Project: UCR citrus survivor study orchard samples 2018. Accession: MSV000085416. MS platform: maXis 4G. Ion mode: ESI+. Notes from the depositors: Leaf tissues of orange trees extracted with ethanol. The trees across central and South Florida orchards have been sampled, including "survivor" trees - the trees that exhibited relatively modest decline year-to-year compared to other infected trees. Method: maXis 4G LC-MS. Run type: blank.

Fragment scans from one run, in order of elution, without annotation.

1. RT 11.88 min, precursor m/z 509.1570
# m/z,Intensity
123.043,169
251.069,594
252.070,255
256.261,144
265.094,201
269.081,194
281.077,1000
282.066,183
282.096,151
299.096,371
307.122,158
379.177,176
422.722,158
507.265,216

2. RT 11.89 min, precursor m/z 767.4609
# m/z,Intensity
170.977,190
195.001,133
200.988,96
203.139,101
228.980,116
283.041,111
325.208,294
330.159,104
351.155,163
441.286,148
489.228,185
575.405,101
645.162,111
767.464,1000

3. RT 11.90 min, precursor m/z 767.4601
# m/z,Intensity
175.035,185
195.004,198
211.011,297
326.216,270
331.264,185
337.279,437
433.208,212
441.301,230
442.296,234
465.247,207
466.264,333
467.257,356
764.520,203
767.455,1000

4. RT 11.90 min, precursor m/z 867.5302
# m/z,Intensity
97.102,164
229.036,149
249.178,156
256.056,149
281.084,178
325.217,160
375.259,164
399.134,178
403.195,186
483.269,152
521.786,156
641.505,297
798.551,160
867.531,1000

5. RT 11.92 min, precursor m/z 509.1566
# m/z,Intensity
119.087,165
139.063,136
223.054,195
251.064,430
256.264,257
281.077,1000
282.072,158
282.160,151
283.263,357
299.095,217
306.903,202
311.292,198
435.199,143
507.292,375

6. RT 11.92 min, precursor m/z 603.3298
# m/z,Intensity
123.039,126
195.103,139
209.070,126
281.116,211
291.167,175
345.237,152
349.138,1000
350.141,265
562.938,148
566.549,175
600.313,184
600.501,309
601.419,269
601.516,179

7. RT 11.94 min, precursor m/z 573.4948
# m/z,Intensity
163.142,166
243.168,209
252.133,154
297.164,170
313.163,178
349.140,170
387.153,237
422.446,166
443.216,190
447.490,158
460.200,154
571.298,360
571.462,241
573.495,1000

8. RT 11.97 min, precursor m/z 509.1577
# m/z,Intensity
181.045,92
251.071,696
252.067,174
256.264,470
277.100,101
281.075,1000
282.081,258
283.261,568
284.260,158
299.096,196
325.165,109
393.257,101
455.226,106
507.272,163

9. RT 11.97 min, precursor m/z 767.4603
# m/z,Intensity
170.977,366
241.165,241
323.192,546
325.213,324
331.267,333
465.248,333
467.251,292
487.216,394
489.243,227
511.274,208
638.580,204
639.491,222
765.502,384
767.452,1000

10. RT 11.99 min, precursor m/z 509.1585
# m/z,Intensity
190.910,82
251.070,239
252.082,76
256.261,122
269.072,96
281.079,1000
283.270,381
284.267,78
284.297,105
299.092,101
321.897,101
324.796,82
507.261,106
507.323,76

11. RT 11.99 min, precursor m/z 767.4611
# m/z,Intensity
107.965,154
139.039,189
139.080,166
153.093,151
176.991,158
179.000,189
193.063,185
197.013,197
211.009,151
285.216,170
387.289,174
519.336,158
643.525,154
767.459,1000

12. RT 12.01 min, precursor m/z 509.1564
# m/z,Intensity
116.071,212
137.061,239
233.117,228
251.069,973
256.260,668
257.270,359
281.078,582
282.079,288
283.268,1000
284.304,245
333.205,234
378.826,212
507.167,234
507.217,272

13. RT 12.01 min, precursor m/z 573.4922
# m/z,Intensity
80.947,109
123.043,135
125.020,99
125.059,114
182.979,91
198.079,101
242.909,94
345.233,221
349.103,117
349.152,179
415.196,104
555.417,99
571.281,273
573.497,1000

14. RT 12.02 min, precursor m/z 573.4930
# m/z,Intensity
111.079,127
131.084,158
138.133,102
176.034,100
181.086,144
251.070,133
331.138,108
345.240,116
349.142,133
403.973,102
426.229,114
571.267,144
571.325,163
573.493,1000

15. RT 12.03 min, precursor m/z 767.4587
# m/z,Intensity
82.947,151
124.994,129
179.002,198
181.083,129
183.039,141
269.141,135
331.256,185
437.219,160
455.234,160
465.235,147
468.250,185
639.492,176
765.485,129
767.463,1000

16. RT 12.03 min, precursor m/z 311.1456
# m/z,Intensity
115.072,336
123.041,478
131.049,434
139.077,566
151.075,336
156.003,345
181.085,1000
184.035,345
197.080,478
209.089,372
237.109,752
243.065,823
297.121,425
309.131,620

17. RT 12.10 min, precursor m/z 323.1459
# m/z,Intensity
210.884,249
221.089,177
239.068,224
241.057,238
255.066,509
261.897,235
265.098,242
271.095,224
281.049,231
281.081,1000
282.081,394
297.117,267
311.116,209
323.141,661

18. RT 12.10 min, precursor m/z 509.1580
# m/z,Intensity
93.067,132
207.007,132
251.065,475
256.263,443
265.141,135
281.079,1000
282.075,277
283.085,226
283.264,135
299.086,245
311.292,226
379.240,135
435.195,154
495.376,157

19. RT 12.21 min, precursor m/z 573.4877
# m/z,Intensity
81.070,282
83.087,291
121.097,179
221.084,205
228.075,179
243.165,209
259.101,214
311.158,209
345.242,432
349.141,415
383.097,188
571.290,526
571.479,252
573.493,1000

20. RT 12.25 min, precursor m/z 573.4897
# m/z,Intensity
81.029,179
121.104,193
123.041,323
207.058,175
220.002,179
243.167,247
253.142,170
291.117,188
344.172,188
349.141,1000
361.196,170
524.877,184
571.269,296
573.490,789

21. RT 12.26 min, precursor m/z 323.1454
# m/z,Intensity
183.077,254
197.095,188
209.076,212
213.055,281
239.069,431
243.880,188
271.095,539
281.077,919
282.082,331
285.111,208
297.111,742
299.091,489
321.174,235
323.146,1000

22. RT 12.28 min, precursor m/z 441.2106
# m/z,Intensity
99.115,363
123.040,537
137.048,184
181.083,293
193.089,299
205.080,184
221.112,184
237.110,229
292.936,199
299.150,204
327.146,204
403.191,189
439.193,746
441.212,1000

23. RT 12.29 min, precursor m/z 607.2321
# m/z,Intensity
81.030,78
111.117,90
120.045,92
123.041,82
143.106,76
163.138,82
197.076,125
252.074,80
267.113,108
271.133,78
349.141,1000
604.513,86
604.557,102
605.441,135

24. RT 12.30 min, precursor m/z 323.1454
# m/z,Intensity
129.074,156
199.035,158
209.079,150
211.076,166
213.056,243
239.067,311
241.049,216
271.094,251
281.075,282
282.076,195
297.108,172
311.133,193
321.245,140
323.144,1000

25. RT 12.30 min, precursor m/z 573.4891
# m/z,Intensity
164.152,120
181.088,95
195.102,137
223.088,93
237.109,123
259.090,97
265.141,95
300.315,102
345.236,102
346.248,111
349.142,153
435.269,93
519.444,104
573.491,1000

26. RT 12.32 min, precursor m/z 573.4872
# m/z,Intensity
123.045,227
243.166,210
244.177,206
251.087,168
313.136,164
327.135,172
345.237,1000
349.137,971
515.027,177
570.260,441
571.281,210
571.376,198
571.465,202
573.494,891

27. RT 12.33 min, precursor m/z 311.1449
# m/z,Intensity
107.971,220
137.060,257
177.098,199
178.086,204
211.089,246
213.056,225
221.120,209
243.063,309
251.071,199
251.116,262
295.165,215
309.132,440
309.164,456
311.143,1000

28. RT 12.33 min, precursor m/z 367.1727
# m/z,Intensity
123.043,647
137.056,307
174.098,161
179.090,216
193.082,239
197.114,174
219.099,183
221.122,174
225.053,193
235.123,165
251.128,197
305.159,183
365.190,211
367.178,1000

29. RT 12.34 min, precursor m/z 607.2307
# m/z,Intensity
123.040,134
183.049,89
266.066,82
283.115,136
311.125,97
340.152,88
349.141,1000
350.153,144
442.967,89
604.535,119
605.267,165
605.310,99
605.362,117
607.236,115

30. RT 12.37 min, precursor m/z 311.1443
# m/z,Intensity
123.043,143
137.054,133
140.981,161
149.135,133
180.869,133
182.083,151
184.899,136
237.110,667
241.974,133
243.064,215
269.089,240
309.133,308
309.168,609
311.148,1000

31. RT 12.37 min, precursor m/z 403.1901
# m/z,Intensity
86.057,184
101.070,145
113.059,150
123.083,226
132.987,150
139.077,171
238.152,145
245.115,158
302.942,145
323.260,145
401.129,150
401.169,201
401.218,367
403.190,1000

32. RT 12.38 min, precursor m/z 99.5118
# m/z,Intensity
79.000,341
83.995,333
88.004,192
89.001,157
92.923,46
97.008,1000
98.010,153

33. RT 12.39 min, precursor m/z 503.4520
# m/z,Intensity
176.985,61
206.891,58
259.092,64
271.137,58
272.113,59
299.132,58
316.925,64
321.240,99
409.104,66
437.752,58
501.234,112
501.294,72
501.432,87
503.457,1000

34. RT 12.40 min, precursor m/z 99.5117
# m/z,Intensity
78.997,293
83.997,207
88.003,1000
97.009,896

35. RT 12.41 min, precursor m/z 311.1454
# m/z,Intensity
123.042,301
150.137,181
165.051,222
179.067,333
181.079,204
237.104,477
243.068,634
254.078,194
257.077,352
258.086,227
309.122,407
309.170,431
309.325,343
311.147,1000

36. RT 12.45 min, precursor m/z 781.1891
# m/z,Intensity
207.031,27
223.063,30
225.037,31
283.045,29
299.064,38
337.154,34
356.076,53
372.105,41
443.249,28
447.128,27
599.490,23
723.515,26
779.442,37
781.188,1000

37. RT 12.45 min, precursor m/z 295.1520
# m/z,Intensity
121.100,133
123.041,186
140.986,125
180.069,125
195.072,129
195.095,348
195.863,197
196.106,159
199.977,129
235.097,151
263.122,133
278.236,133
293.140,227
295.152,1000

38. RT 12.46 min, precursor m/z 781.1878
# m/z,Intensity
225.043,49
281.050,26
285.003,24
287.010,44
299.058,51
355.076,26
356.070,47
371.099,45
372.104,42
373.097,34
429.085,28
446.111,28
447.120,26
781.187,1000

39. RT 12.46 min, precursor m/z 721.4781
# m/z,Intensity
81.074,137
97.100,119
148.998,348
167.008,96
183.039,171
337.268,145
573.468,121
574.486,89
595.468,185
597.487,854
598.489,271
599.503,256
685.435,113
721.475,1000

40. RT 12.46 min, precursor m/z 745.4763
# m/z,Intensity
148.997,769
149.046,192
221.086,183
285.005,174
299.061,936
300.063,272
341.021,198
430.095,287
431.089,359
465.235,236
505.102,214
619.461,169
743.459,283
745.475,1000

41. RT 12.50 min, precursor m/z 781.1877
# m/z,Intensity
123.042,76
197.078,73
233.018,71
253.105,86
266.996,77
323.132,79
371.106,80
373.103,82
455.221,69
471.214,64
597.497,70
778.388,67
779.491,79
781.183,1000

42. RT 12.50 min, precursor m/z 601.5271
# m/z,Intensity
109.065,103
109.103,107
122.105,114
123.041,242
143.069,137
170.995,87
224.101,91
293.062,114
345.245,221
349.148,123
391.053,94
598.503,155
599.269,107
601.529,1000

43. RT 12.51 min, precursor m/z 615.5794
# m/z,Intensity
123.042,162
132.006,95
157.084,97
184.888,95
237.103,147
237.146,162
267.115,100
267.313,142
271.112,95
283.145,102
353.198,107
613.329,185
613.524,224
615.583,1000

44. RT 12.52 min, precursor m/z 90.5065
# m/z,Intensity
88.003,1000

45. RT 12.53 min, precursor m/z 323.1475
# m/z,Intensity
136.063,123
209.077,129
213.058,260
225.093,142
237.064,148
239.070,275
243.066,140
271.097,215
281.075,467
285.109,146
297.111,406
299.088,196
321.130,200
323.145,1000

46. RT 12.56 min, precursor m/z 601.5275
# m/z,Intensity
124.085,59
137.059,53
151.945,71
181.083,90
195.072,66
269.111,62
279.163,93
285.137,60
297.087,56
346.238,85
401.302,52
425.209,59
599.497,97
601.528,1000

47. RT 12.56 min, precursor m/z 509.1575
# m/z,Intensity
109.027,127
149.018,146
163.072,127
193.080,130
207.130,207
221.113,139
251.063,403
252.067,149
257.148,142
270.109,136
281.082,1000
449.234,183
507.213,173
507.310,211

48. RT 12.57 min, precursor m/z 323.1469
# m/z,Intensity
123.042,180
155.087,144
213.051,214
239.069,353
255.063,185
265.103,158
271.096,243
281.080,1000
282.080,555
285.111,265
297.109,326
311.124,131
321.137,163
323.147,878

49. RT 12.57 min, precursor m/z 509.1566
# m/z,Intensity
251.069,426
252.072,182
277.126,105
281.080,1000
283.271,99
325.126,123
339.179,105
349.137,99
353.211,101
433.141,112
445.384,112
507.170,182
507.218,94
507.293,148

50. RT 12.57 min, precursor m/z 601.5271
# m/z,Intensity
106.966,135
146.100,103
229.096,98
251.085,113
258.096,93
282.103,138
283.120,100
313.753,105
358.042,113
435.256,93
485.296,108
598.330,93
599.509,140
601.525,1000

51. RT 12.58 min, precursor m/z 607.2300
# m/z,Intensity
123.042,351
240.090,161
259.098,157
271.003,154
281.078,223
282.077,148
346.248,210
349.143,1000
352.820,144
603.542,216
605.281,220
605.373,164
605.428,164
605.460,154

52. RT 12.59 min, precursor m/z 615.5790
# m/z,Intensity
111.005,149
123.040,196
184.887,135
197.078,156
219.023,156
220.116,142
267.124,146
295.111,240
431.290,178
465.470,200
613.315,331
613.350,204
613.471,233
615.573,1000

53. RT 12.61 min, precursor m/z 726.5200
# m/z,Intensity
121.100,187
123.043,171
147.115,206
148.998,531
264.236,161
597.482,1000
598.491,355
599.502,853
600.509,531
603.541,223
685.426,384
707.522,382
723.484,851
724.501,446

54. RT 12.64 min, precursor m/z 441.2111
# m/z,Intensity
101.063,286
103.012,314
123.041,875
124.045,377
133.974,309
157.015,394
177.089,463
179.068,371
191.109,303
209.083,514
253.100,394
439.193,1000
439.230,852
441.207,686

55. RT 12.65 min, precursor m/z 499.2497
# m/z,Intensity
123.041,441
163.079,358
174.114,235
181.085,730
184.063,240
209.079,373
221.119,206
237.111,309
255.119,245
291.158,211
425.216,235
496.247,250
497.273,466
499.254,1000

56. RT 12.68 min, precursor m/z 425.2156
# m/z,Intensity
112.072,121
117.960,127
123.037,193
152.155,134
163.072,118
179.065,152
181.096,118
293.134,165
294.192,134
363.176,140
407.152,171
423.213,211
423.242,258
425.212,1000

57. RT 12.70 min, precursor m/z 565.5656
# m/z,Intensity
123.084,73
149.133,77
281.295,174
282.279,688
283.283,207
299.307,97
309.329,166
310.310,765
311.314,260
327.340,97
334.141,65
377.167,63
563.279,79
565.571,1000

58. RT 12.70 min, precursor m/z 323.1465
# m/z,Intensity
169.101,161
211.074,228
213.052,264
223.078,228
237.100,190
241.047,240
255.061,152
259.094,147
261.896,214
271.099,221
281.082,604
282.081,195
297.112,245
323.147,1000

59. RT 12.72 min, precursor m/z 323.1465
# m/z,Intensity
115.958,102
211.076,248
235.094,128
235.127,106
237.097,152
239.069,262
241.047,279
255.065,171
271.098,154
281.081,1000
285.111,140
299.091,268
321.145,179
323.144,630

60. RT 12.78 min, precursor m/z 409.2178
# m/z,Intensity
82.944,283
123.045,338
163.146,211
165.087,240
191.069,173
198.997,249
237.112,232
295.147,215
349.157,342
364.249,203
392.381,224
407.196,207
407.248,203
409.220,1000

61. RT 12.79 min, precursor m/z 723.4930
# m/z,Intensity
148.998,592
184.887,97
209.079,95
317.262,97
573.493,167
588.552,112
597.491,324
598.496,110
599.511,166
600.513,196
685.449,329
686.438,124
721.475,1000
723.488,673

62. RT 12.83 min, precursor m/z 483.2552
# m/z,Intensity
123.044,362
179.069,285
206.975,213
216.926,312
238.124,208
251.128,308
252.119,281
295.119,204
311.123,249
326.083,271
353.195,204
421.222,321
481.251,787
483.254,1000

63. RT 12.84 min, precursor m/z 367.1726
# m/z,Intensity
123.042,461
125.014,280
137.057,811
165.045,364
177.085,350
179.104,294
193.085,650
194.088,371
223.095,308
251.120,273
267.123,398
365.155,475
365.195,1000
367.171,797

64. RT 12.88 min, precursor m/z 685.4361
# m/z,Intensity
154.065,207
179.104,174
209.080,226
331.262,156
367.182,404
369.134,163
383.163,156
384.143,167
385.183,174
529.422,137
562.481,174
682.331,144
683.481,144
685.433,1000

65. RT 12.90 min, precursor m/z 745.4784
# m/z,Intensity
81.067,97
93.073,107
123.040,167
148.997,329
150.001,123
170.979,108
175.037,94
197.075,116
572.983,99
615.495,134
743.390,125
743.470,381
743.661,127
745.472,1000

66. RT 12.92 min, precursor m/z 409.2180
# m/z,Intensity
107.010,152
177.091,248
217.034,174
221.116,206
223.096,188
235.999,177
237.109,192
251.130,145
268.023,192
335.181,376
336.662,160
407.202,741
407.248,291
409.215,1000

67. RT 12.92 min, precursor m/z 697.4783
# m/z,Intensity
83.084,189
123.040,222
127.016,163
148.996,417
155.010,215
194.085,208
259.099,208
383.206,244
571.467,176
573.485,1000
574.496,362
575.503,948
576.504,156
697.471,821

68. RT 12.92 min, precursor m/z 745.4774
# m/z,Intensity
137.057,319
148.997,601
253.006,169
263.132,181
465.241,238
597.482,177
598.497,190
599.503,250
620.463,169
741.596,238
743.468,992
743.611,347
743.674,177
745.473,1000

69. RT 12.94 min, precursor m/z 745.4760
# m/z,Intensity
121.028,133
125.098,220
136.040,151
148.996,435
170.986,197
223.130,136
335.142,148
465.233,209
487.213,154
597.473,133
599.506,159
743.378,174
743.463,1000
745.476,733

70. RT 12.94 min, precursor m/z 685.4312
# m/z,Intensity
124.034,168
209.080,382
223.094,473
249.119,191
277.140,304
277.184,173
308.118,173
308.156,177
321.131,168
325.171,186
382.209,336
447.082,205
683.362,259
685.429,1000

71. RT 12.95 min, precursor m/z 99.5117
# m/z,Intensity
79.999,119
83.998,119
84.992,85
88.003,1000
93.002,136
97.008,958
98.006,159

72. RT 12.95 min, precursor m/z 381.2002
# m/z,Intensity
121.063,102
123.043,128
173.056,155
177.088,77
187.038,94
209.075,156
255.114,77
257.076,182
271.099,112
313.143,1000
314.141,198
351.177,77
379.172,168
379.227,97

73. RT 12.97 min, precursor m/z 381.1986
# m/z,Intensity
123.042,154
201.062,153
215.069,104
215.102,106
243.102,88
257.081,512
258.081,88
271.096,244
313.145,1000
314.146,231
339.161,96
379.180,243
379.250,104
379.282,83

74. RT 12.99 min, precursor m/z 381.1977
# m/z,Intensity
123.041,115
145.061,84
179.065,89
209.083,107
215.074,84
237.112,82
245.083,121
271.098,114
295.150,91
313.144,1000
314.153,189
379.174,167
379.217,111
381.195,264

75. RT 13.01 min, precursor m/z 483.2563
# m/z,Intensity
123.044,296
137.057,169
209.074,176
223.091,285
223.131,161
229.086,169
259.095,240
265.108,172
291.160,214
427.199,154
443.070,217
481.245,1000
481.308,232
483.258,637

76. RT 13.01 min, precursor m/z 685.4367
# m/z,Intensity
123.043,160
123.077,157
139.004,129
197.079,148
237.108,145
265.138,111
293.103,129
293.127,111
303.087,188
495.254,151
585.495,129
683.350,157
683.490,129
685.433,1000

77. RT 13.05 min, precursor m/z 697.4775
# m/z,Intensity
83.082,263
97.101,336
148.997,477
223.093,233
265.104,218
297.129,183
339.290,206
560.523,233
571.484,240
573.485,603
574.492,447
575.508,1000
576.501,260
697.482,901

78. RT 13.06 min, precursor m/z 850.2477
# m/z,Intensity
207.031,214
223.064,210
225.041,275
267.001,257
281.050,370
285.009,282
299.065,517
355.069,672
356.070,396
359.028,205
371.100,1000
372.103,293
373.102,285
445.123,350

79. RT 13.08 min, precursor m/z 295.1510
# m/z,Intensity
77.037,190
95.051,190
119.086,181
139.068,157
170.825,157
184.984,195
185.057,176
195.098,300
215.061,176
235.130,205
237.106,233
241.046,171
293.106,181
295.149,1000

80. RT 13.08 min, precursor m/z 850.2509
# m/z,Intensity
207.031,201
223.065,260
268.002,189
281.053,327
285.011,471
299.062,639
355.068,793
359.029,424
371.104,1000
372.102,483
429.085,251
445.117,708
446.119,280
808.003,211

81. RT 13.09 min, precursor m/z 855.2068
# m/z,Intensity
137.057,89
225.046,132
266.994,75
281.051,98
283.042,76
299.064,80
311.144,80
355.076,161
356.071,126
357.071,80
371.115,72
372.097,68
446.125,72
855.207,1000

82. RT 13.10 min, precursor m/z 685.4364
# m/z,Intensity
123.043,137
195.098,116
211.092,99
221.113,118
311.131,107
325.156,116
386.995,92
395.207,95
453.247,113
555.272,92
622.223,97
683.365,120
683.918,97
685.434,1000

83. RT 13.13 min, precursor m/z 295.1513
# m/z,Intensity
123.082,105
147.004,68
158.962,198
189.179,98
195.100,107
213.053,131
226.944,68
235.131,179
236.131,76
237.111,377
292.888,72
293.135,227
293.177,122
295.149,1000

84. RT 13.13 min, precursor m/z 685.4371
# m/z,Intensity
112.116,70
123.040,161
163.039,78
179.064,73
209.116,119
254.112,68
293.138,104
327.169,83
334.115,75
339.172,83
357.157,107
401.223,75
683.554,83
685.435,1000

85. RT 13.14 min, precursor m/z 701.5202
# m/z,Intensity
107.085,226
123.040,118
201.052,111
262.231,143
325.162,123
399.204,145
573.490,592
574.493,286
575.501,1000
576.519,250
697.477,114
698.479,317
699.406,112
699.491,118

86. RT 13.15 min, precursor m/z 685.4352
# m/z,Intensity
193.112,53
237.112,61
329.163,66
331.269,75
341.163,69
379.169,52
599.330,59
602.970,52
638.271,59
683.297,62
683.365,56
683.500,93
683.632,56
685.440,1000

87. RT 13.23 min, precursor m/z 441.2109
# m/z,Intensity
121.060,254
123.044,302
124.042,229
137.058,546
163.070,342
181.086,234
237.104,298
253.105,278
255.126,429
295.169,239
311.144,405
353.152,229
439.220,410
441.209,1000

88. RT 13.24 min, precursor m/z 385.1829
# m/z,Intensity
80.023,140
121.064,120
123.041,274
137.060,198
179.064,128
197.082,204
237.110,107
255.117,173
295.154,93
311.148,148
327.164,122
383.173,330
383.203,165
385.184,1000

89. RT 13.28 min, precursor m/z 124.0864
# m/z,Intensity
83.054,23
97.952,49
102.951,52
115.962,75
117.973,39
124.085,1000

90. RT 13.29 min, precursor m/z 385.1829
# m/z,Intensity
93.031,575
111.040,469
121.062,637
125.026,451
137.058,566
179.106,460
253.101,681
277.234,425
295.147,425
311.146,973
345.245,734
383.135,797
383.161,1000
383.215,814

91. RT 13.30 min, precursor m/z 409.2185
# m/z,Intensity
123.044,227
137.059,159
177.091,352
179.066,216
181.083,258
221.079,170
224.092,258
277.135,201
279.149,178
283.117,375
333.168,186
349.194,258
407.199,345
409.221,1000
